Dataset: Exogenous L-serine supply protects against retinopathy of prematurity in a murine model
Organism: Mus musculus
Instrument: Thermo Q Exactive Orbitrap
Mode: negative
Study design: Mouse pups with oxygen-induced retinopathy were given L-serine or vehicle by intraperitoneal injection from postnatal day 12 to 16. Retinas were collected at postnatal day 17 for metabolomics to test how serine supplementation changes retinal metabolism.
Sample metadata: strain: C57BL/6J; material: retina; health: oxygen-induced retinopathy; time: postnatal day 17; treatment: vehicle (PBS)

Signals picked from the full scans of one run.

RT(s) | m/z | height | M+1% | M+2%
368 | 350.0706 | 1.5e4 | - | -
368 | 304.0622 | 1.4e4 | - | -
368 | 196.0769 | 1.4e4 | - | -
368 | 194.9723 | 1.2e4 | - | -
368 | 150.9964 | 1.2e4 | - | -
368 | 110.0710 | 1.2e4 | - | -
368 | 173.0078 | 1.2e4 | - | -
368 | 279.6674 | 1.2e4 | - | -
369 | 117.0193 | 7.5e4 | - | -
369 | 135.0298 | 5.3e4 | - | -
369 | 188.0928 | 3.8e4 | - | -
369 | 404.0324 | 3.5e4 | - | -
369 | 79.9556 | 3.2e4 | - | -
369 | 221.8956 | 1.9e4 | - | -
369 | 121.0281 | 1.6e4 | - | -
369 | 274.1108 | 1.6e4 | - | -
369 | 206.0669 | 1.6e4 | - | -
369 | 192.0765 | 1.4e4 | - | -
370 | 106.0592 | 9.4e4 | - | -
370 | 101.0595 | 7.1e4 | - | -
370 | 139.0498 | 2.7e4 | - | -
370 | 326.0551 | 2.6e4 | - | -
370 | 119.0430 | 2.5e4 | - | -
370 | 268.0941 | 2.4e4 | - | -
370 | 78.9656 | 2.4e4 | - | -
370 | 109.0505 | 2.2e4 | - | -
370 | 178.0801 | 1.9e4 | - | -
370 | 94.0034 | 1.9e4 | - | -
370 | 185.0567 | 1.7e4 | - | -
370 | 163.0691 | 1.7e4 | - | -
370 | 217.1080 | 1.6e4 | - | -
370 | 462.3054 | 1.5e4 | - | -
370 | 215.1037 | 1.5e4 | - | -
370 | 245.1143 | 1.5e4 | - | -
370 | 173.0567 | 1.5e4 | - | -
370 | 93.0194 | 1.5e4 | - | -
370 | 123.0379 | 1.5e4 | - | -
370 | 162.0406 | 1.4e4 | - | -
370 | 296.1254 | 1.4e4 | - | -
370 | 156.0283 | 1.2e4 | - | -
372 | 93.0446 | 4.4e4 | - | -
372 | 208.0615 | 1.6e4 | - | -
372 | 100.6809 | 1.5e4 | - | -
372 | 157.3133 | 1.4e4 | - | -
372 | 115.5775 | 1.2e4 | - | -
373 | 137.0342 | 9.2e4 | - | -
373 | 106.9795 | 1.7e4 | - | -
373 | 203.0672 | 1.6e4 | - | -
374 | 312.9981 | 2.3e4 | - | -
374 | 79.9561 | 2.2e4 | - | -
374 | 284.1253 | 1.2e4 | - | -
375 | 133.0393 | 7.0e4 | - | -
375 | 120.0189 | 5.7e4 | - | -
375 | 155.0083 | 5.1e4 | - | -
375 | 75.0075 | 1.9e4 | - | -
375 | 203.0560 | 1.6e4 | - | -
375 | 244.1191 | 1.4e4 | - | -
375 | 906.1160 | 1.4e4 | - | -
375 | 126.0658 | 1.4e4 | - | -
375 | 149.0342 | 1.3e4 | - | -
375 | 197.0265 | 1.3e4 | - | -
375 | 273.1095 | 1.2e4 | - | -
375 | 629.2546 | 1.2e4 | - | -
376 | 175.0975 | 1.6e4 | - | -
376 | 110.0234 | 1.6e4 | - | -
376 | 131.0600 | 1.6e4 | - | -
376 | 147.0742 | 1.4e4 | - | -
376 | 462.3108 | 1.2e4 | - | -
376 | 121.0273 | 1.2e4 | - | -
378 | 253.0832 | 2.1e4 | - | -
378 | 111.0380 | 1.2e4 | - | -
378 | 177.9737 | 1.2e4 | - | -
379 | 67.0289 | 3.2e4 | - | -
379 | 210.0428 | 2.2e4 | - | -
379 | 94.9628 | 2.0e4 | - | -
379 | 336.8973 | 1.8e4 | - | -
379 | 133.9982 | 1.7e4 | - | -
379 | 115.0499 | 1.6e4 | - | -
379 | 190.0608 | 1.6e4 | - | -
379 | 205.1081 | 1.5e4 | - | -
379 | 105.0319 | 1.4e4 | - | -
379 | 259.0937 | 1.3e4 | - | -
379 | 135.0379 | 1.3e4 | - | -
380 | 186.0659 | 1.8e4 | - | -
381 | 145.9903 | 1.4e4 | - | -
383 | 107.0550 | 2.7e4 | - | -
383 | 107.0600 | 1.2e4 | - | -
384 | 140.9849 | 2.1e4 | - | -
384 | 218.1602 | 1.7e4 | - | -
385 | 281.0979 | 2.3e4 | - | -
385 | 100.9843 | 1.2e4 | - | -
387 | 106.0199 | 8.1e4 | - | -
387 | 117.0193 | 5.3e4 | - | -
387 | 136.0059 | 3.0e4 | - | -
387 | 437.2128 | 2.5e4 | - | -
387 | 240.0841 | 2.3e4 | - | -
387 | 155.9454 | 1.6e4 | - | -
387 | 257.2386 | 1.3e4 | - | -
388 | 392.0679 | 4.5e4 | - | -
388 | 194.9384 | 3.7e4 | - | -
388 | 146.0808 | 3.7e4 | - | -
388 | 173.9561 | 3.1e4 | - | -
388 | 107.0150 | 3.0e4 | - | -
388 | 94.9624 | 2.2e4 | - | -
388 | 219.0989 | 1.4e4 | - | -
388 | 310.9008 | 1.2e4 | - | -
388 | 96.0190 | 1.2e4 | - | -
389 | 232.9234 | 3.8e4 | - | -
389 | 292.8904 | 1.9e4 | - | -
389 | 178.9824 | 1.2e4 | - | -
392 | 146.0454 | 1.3e4 | - | -
393 | 310.0346 | 1.3e4 | - | -
394 | 380.0760 | 2.3e4 | - | -
396 | 180.0322 | 9.2e4 | - | -
396 | 339.0492 | 3.1e4 | - | -
396 | 127.8958 | 1.6e4 | - | -
396 | 153.9966 | 1.3e4 | - | -
396 | 129.0907 | 1.2e4 | - | -
397 | 88.0392 | 2.7e4 | - | -
397 | 303.0279 | 1.8e4 | - | -
400 | 232.9234 | 4.7e4 | - | -
400 | 144.0189 | 1.4e4 | - | -
401 | 111.0400 | 3.6e4 | - | -
401 | 181.0506 | 1.3e4 | - | -
401 | 207.0108 | 1.2e4 | - | -
402 | 110.0234 | 5.8e4 | - | -
402 | 112.0157 | 2.3e4 | - | -
402 | 309.1116 | 2.2e4 | - | -
402 | 396.0707 | 1.3e4 | - | -
403 | 583.2683 | 7.0e4 | 31 | -
403 | 166.0528 | 4.5e4 | - | -
403 | 509.1124 | 4.4e4 | 23 | -
403 | 73.0282 | 3.8e4 | - | -
403 | 205.8311 | 2.3e4 | - | -
405 | 265.0431 | 9.6e4 | 9 | -
405 | 569.2528 | 9.5e4 | 34 | -
405 | 541.2212 | 4.3e4 | 36 | -
405 | 200.0551 | 3.9e4 | - | -
405 | 495.1164 | 3.5e4 | - | -
405 | 94.9628 | 2.0e4 | - | -
405 | 169.0161 | 1.9e4 | - | -
405 | 140.0338 | 1.7e4 | - | -
406 | 223.0382 | 4.7e4 | - | -
406 | 425.0121 | 2.3e4 | - | -
406 | 410.1226 | 1.8e4 | - | -
406 | 531.0942 | 1.7e4 | - | -
406 | 244.0582 | 1.5e4 | - | -
407 | 89.0385 | 8.3e4 | - | -
407 | 152.0338 | 2.1e4 | - | -
408 | 132.8664 | 3.1e4 | - | -
408 | 94.0397 | 2.9e4 | - | -
408 | 131.0429 | 2.6e4 | - | -
408 | 111.0390 | 2.4e4 | - | -
408 | 139.0056 | 2.0e4 | - | -
408 | 156.9392 | 1.9e4 | - | -
408 | 190.0801 | 1.8e4 | - | -
408 | 122.0233 | 1.4e4 | - | -
408 | 217.1079 | 1.3e4 | - | -
408 | 121.0029 | 1.2e4 | - | -
410 | 130.0494 | 4.8e4 | - | -
410 | 181.0504 | 2.2e4 | - | -
410 | 107.0554 | 1.9e4 | - | -
410 | 305.0357 | 1.6e4 | - | -
411 | 106.0197 | 8.4e4 | - | -
411 | 381.0053 | 5.7e4 | - | -
411 | 341.0784 | 2.1e4 | - | -
411 | 435.0879 | 1.9e4 | - | -
411 | 333.0929 | 1.9e4 | - | -
412 | 228.0988 | 1.2e4 | - | -
413 | 88.4884 | 3.0e4 | - | -
413 | 115.5775 | 1.8e4 | - | -
413 | 78.3855 | 1.7e4 | - | -
415 | 154.9409 | 6.3e4 | - | -
415 | 239.0582 | 4.4e4 | - | -
415 | 174.9532 | 3.4e4 | - | -
415 | 88.4879 | 2.7e4 | - | -
415 | 69.9171 | 2.7e4 | - | -
415 | 203.8331 | 2.5e4 | - | -
415 | 294.9923 | 2.2e4 | - | -
415 | 310.9009 | 2.1e4 | - | -
415 | 157.3116 | 1.9e4 | - | -
415 | 135.0185 | 1.6e4 | - | -
415 | 82.1573 | 1.5e4 | - | -
415 | 126.0545 | 1.5e4 | - | -
415 | 79.5601 | 1.4e4 | - | -
415 | 198.8636 | 1.4e4 | - | -
415 | 127.8958 | 1.3e4 | - | -
415 | 303.0528 | 1.3e4 | - | -
416 | 71.0125 | 9.9e4 | - | -
416 | 194.8672 | 7.8e4 | - | -
416 | 194.9384 | 4.2e4 | - | -
416 | 292.8904 | 4.1e4 | - | -
416 | 328.0441 | 4.1e4 | - | -
416 | 173.9560 | 4.1e4 | - | -
416 | 125.8989 | 3.6e4 | - | -
416 | 215.8364 | 3.6e4 | - | -
416 | 137.9851 | 2.7e4 | - | -
416 | 187.1074 | 2.5e4 | - | -
416 | 155.9454 | 2.4e4 | - | -
416 | 89.2565 | 2.4e4 | - | -
416 | 214.8315 | 2.3e4 | - | -
416 | 88.7899 | 1.9e4 | - | -
416 | 187.2152 | 1.9e4 | - | -
416 | 90.9698 | 1.9e4 | - | -
416 | 353.9562 | 1.7e4 | - | -
416 | 134.8633 | 1.7e4 | - | -
416 | 89.8160 | 1.4e4 | - | -
416 | 272.9713 | 1.3e4 | - | -
416 | 164.0339 | 1.3e4 | - | -
417 | 196.8654 | 8.2e4 | - | -
417 | 256.0305 | 4.8e4 | - | -
417 | 78.3841 | 3.7e4 | - | -
417 | 100.6800 | 2.4e4 | - | -
417 | 69.9168 | 2.4e4 | - | -
417 | 279.6673 | 2.2e4 | - | -
417 | 157.3126 | 2.2e4 | - | -
417 | 399.0585 | 2.0e4 | - | -
417 | 629.2466 | 1.9e4 | - | -
417 | 156.9427 | 1.8e4 | - | -
419 | 183.0662 | 6.8e4 | - | -
419 | 106.0591 | 6.6e4 | - | -
419 | 154.0607 | 4.6e4 | - | -
419 | 147.0296 | 4.5e4 | - | -
419 | 115.0288 | 3.9e4 | - | -
419 | 200.0564 | 3.8e4 | - | -
419 | 207.0874 | 3.3e4 | - | -
419 | 107.0147 | 3.1e4 | - | -
419 | 134.0538 | 2.9e4 | - | -
419 | 192.9966 | 2.7e4 | - | -
419 | 226.5304 | 1.7e4 | - | -
419 | 244.0828 | 1.6e4 | - | -
419 | 215.0673 | 1.5e4 | - | -
419 | 88.7920 | 1.5e4 | - | -
419 | 87.2974 | 1.5e4 | - | -
419 | 82.9818 | 1.3e4 | - | -
419 | 82.5682 | 1.2e4 | - | -
420 | 113.0342 | 4.3e4 | - | -
420 | 84.7081 | 3.8e4 | - | -
420 | 88.4892 | 3.0e4 | - | -
420 | 212.8334 | 3.0e4 | - | -
420 | 201.0562 | 2.5e4 | - | -
420 | 100.6811 | 2.4e4 | - | -
420 | 94.9961 | 2.3e4 | - | -
420 | 115.5766 | 2.1e4 | - | -
420 | 157.3138 | 2.1e4 | - | -
420 | 78.3538 | 1.8e4 | - | -
420 | 226.5326 | 1.6e4 | - | -
420 | 81.5470 | 1.6e4 | - | -
420 | 69.8917 | 1.6e4 | - | -
420 | 82.9529 | 1.5e4 | - | -
420 | 188.0815 | 1.5e4 | - | -
420 | 123.0298 | 1.3e4 | - | -
421 | 196.9928 | 8.9e4 | - | -
421 | 72.9918 | 3.6e4 | - | -
421 | 462.3056 | 2.7e4 | - | -
421 | 574.9317 | 2.6e4 | - | -
421 | 353.9520 | 2.2e4 | - | -
421 | 134.0406 | 2.2e4 | - | -
421 | 684.2199 | 2.1e4 | - | -
421 | 75.0075 | 1.9e4 | - | -
421 | 115.0750 | 1.9e4 | - | -
421 | 123.0185 | 1.8e4 | - | -
421 | 78.3531 | 1.6e4 | - | -
421 | 69.8908 | 1.6e4 | - | -
421 | 84.5413 | 1.5e4 | - | -
421 | 96.9835 | 1.4e4 | - | -
421 | 84.6688 | 1.4e4 | - | -
421 | 78.4153 | 1.4e4 | - | -
421 | 121.9783 | 1.4e4 | - | -
421 | 82.1575 | 1.4e4 | - | -
421 | 115.5214 | 1.3e4 | - | -
423 | 84.7071 | 3.4e4 | - | -
423 | 115.0193 | 2.7e4 | - | -
423 | 78.3846 | 2.6e4 | - | -
423 | 126.0294 | 2.2e4 | - | -
423 | 906.1071 | 1.9e4 | - | -
423 | 282.1096 | 1.6e4 | - | -
423 | 108.0446 | 1.3e4 | - | -
424 | 269.9780 | 4.7e4 | - | -
424 | 135.0009 | 4.0e4 | - | -
424 | 379.0996 | 3.5e4 | - | -
424 | 84.7064 | 3.2e4 | - | -
424 | 86.0235 | 2.5e4 | - | -
424 | 121.0280 | 2.0e4 | - | -
424 | 217.8345 | 1.8e4 | - | -
424 | 271.9739 | 1.8e4 | - | -
424 | 462.3004 | 1.7e4 | - | -
424 | 827.8954 | 1.5e4 | - | -
424 | 86.8510 | 1.3e4 | - | -
424 | 78.3830 | 1.2e4 | - | -
425 | 182.0114 | 8.5e4 | - | -
425 | 87.0440 | 4.9e4 | - | -
425 | 235.0381 | 4.6e4 | - | -
425 | 350.1082 | 4.4e4 | - | -
425 | 287.9885 | 3.1e4 | - | -
425 | 219.0317 | 2.9e4 | - | -
425 | 172.9857 | 2.1e4 | - | -
425 | 225.9608 | 2.0e4 | - | -
425 | 257.1144 | 1.9e4 | - | -
425 | 629.2516 | 1.8e4 | - | -
425 | 88.4885 | 1.8e4 | - | -
425 | 152.0815 | 1.6e4 | - | -
425 | 93.0445 | 1.5e4 | - | -
425 | 129.0443 | 1.5e4 | - | -
425 | 433.1206 | 1.4e4 | - | -
425 | 151.0691 | 1.3e4 | - | -
427 | 112.0502 | 1.1e5 | - | -
427 | 136.0268 | 5.4e4 | - | -
427 | 176.0008 | 3.7e4 | - | -
427 | 315.0325 | 2.9e4 | - | -
427 | 336.8972 | 2.2e4 | - | -
427 | 84.0078 | 2.1e4 | - | -
427 | 104.0420 | 1.8e4 | - | -
427 | 116.0339 | 1.7e4 | - | -
427 | 232.9284 | 1.4e4 | - | -
427 | 134.0219 | 1.4e4 | - | -
427 | 181.0505 | 1.3e4 | - | -
427 | 281.1144 | 1.2e4 | - | -
427 | 285.2698 | 1.1e4 | - | -
428 | 223.9624 | 3.2e4 | - | -
428 | 84.0191 | 2.4e4 | - | -
428 | 195.0662 | 1.8e4 | - | -
428 | 906.1186 | 1.6e4 | - | -
429 | 87.0439 | 5.1e4 | - | -
429 | 135.0588 | 3.8e4 | - | -
429 | 369.0598 | 3.7e4 | - | -
429 | 341.1944 | 1.2e4 | - | -
430 | 106.0202 | 5.8e4 | - | -
430 | 135.0016 | 4.2e4 | - | -
430 | 266.1147 | 1.6e4 | - | -
430 | 283.0106 | 1.5e4 | - | -
432 | 79.9561 | 4.4e4 | - | -
432 | 332.9904 | 2.1e4 | - | -
432 | 197.9657 | 1.5e4 | - | -
432 | 84.0442 | 1.4e4 | - | -
432 | 207.0108 | 1.2e4 | - | -
432 | 187.0975 | 1.1e4 | - | -
433 | 149.0454 | 8.1e4 | - | -
433 | 107.0151 | 2.1e4 | - | -
433 | 123.0661 | 1.6e4 | - | -
433 | 160.0695 | 1.5e4 | - | -
433 | 203.0560 | 1.4e4 | - | -
433 | 119.0429 | 1.3e4 | - | -
433 | 245.1143 | 1.2e4 | - | -
433 | 149.0705 | 1.2e4 | - | -
433 | 120.0427 | 1.2e4 | - | -
433 | 298.9555 | 1.2e4 | - | -
433 | 144.0426 | 1.2e4 | - | -
435 | 137.0229 | 3.2e4 | - | -
435 | 264.0992 | 1.2e4 | - | -
435 | 278.1148 | 1.1e4 | - | -
436 | 93.0082 | 4.1e4 | - | -
436 | 322.0910 | 3.7e4 | - | -
436 | 147.0299 | 3.3e4 | - | -
436 | 160.0615 | 3.0e4 | - | -
436 | 106.9795 | 2.0e4 | - | -
436 | 192.0876 | 1.9e4 | - | -
436 | 122.0709 | 1.7e4 | - | -
436 | 125.0157 | 1.7e4 | - | -
436 | 240.0879 | 1.6e4 | - | -
436 | 222.0771 | 1.5e4 | - | -
436 | 232.0827 | 1.5e4 | - | -
436 | 141.0654 | 1.5e4 | - | -
436 | 125.9893 | 1.5e4 | - | -
436 | 227.0673 | 1.3e4 | - | -
436 | 221.0294 | 1.2e4 | - | -
436 | 246.0984 | 1.2e4 | - | -
436 | 217.0718 | 1.2e4 | - | -
436 | 214.1085 | 1.2e4 | - | -
437 | 164.1077 | 2.0e4 | - | -
437 | 218.1033 | 1.8e4 | - | -
437 | 164.0318 | 1.8e4 | - | -
437 | 121.0586 | 1.7e4 | - | -
437 | 92.0322 | 1.6e4 | - | -
437 | 131.0600 | 1.2e4 | - | -
440 | 147.0437 | 1.0e5 | - | -
440 | 173.0940 | 5.5e4 | - | -
440 | 253.0487 | 3.1e4 | - | -
440 | 156.0738 | 2.7e4 | - | -
440 | 192.9893 | 2.2e4 | - | -
440 | 94.9959 | 2.1e4 | - | -
440 | 408.1399 | 2.0e4 | - | -
440 | 107.0549 | 1.9e4 | - | -
441 | 351.1315 | 1.9e4 | - | -
441 | 198.8636 | 1.5e4 | - | -
442 | 164.0324 | 2.1e4 | - | -
443 | 132.8664 | 2.3e4 | - | -
443 | 204.0628 | 1.8e4 | - | -
445 | 105.9346 | 1.0e5 | - | -
445 | 300.0382 | 5.8e4 | - | -
445 | 176.0548 | 3.4e4 | - | -
445 | 348.0630 | 3.2e4 | - | -
445 | 203.8330 | 2.3e4 | - | -
445 | 235.9523 | 1.4e4 | - | -
445 | 178.9822 | 1.3e4 | - | -
445 | 339.0345 | 1.2e4 | - | -
446 | 96.9761 | 6.1e4 | - | -
446 | 107.9328 | 4.5e4 | - | -
446 | 205.8312 | 2.0e4 | - | -
446 | 156.0651 | 1.2e4 | - | -
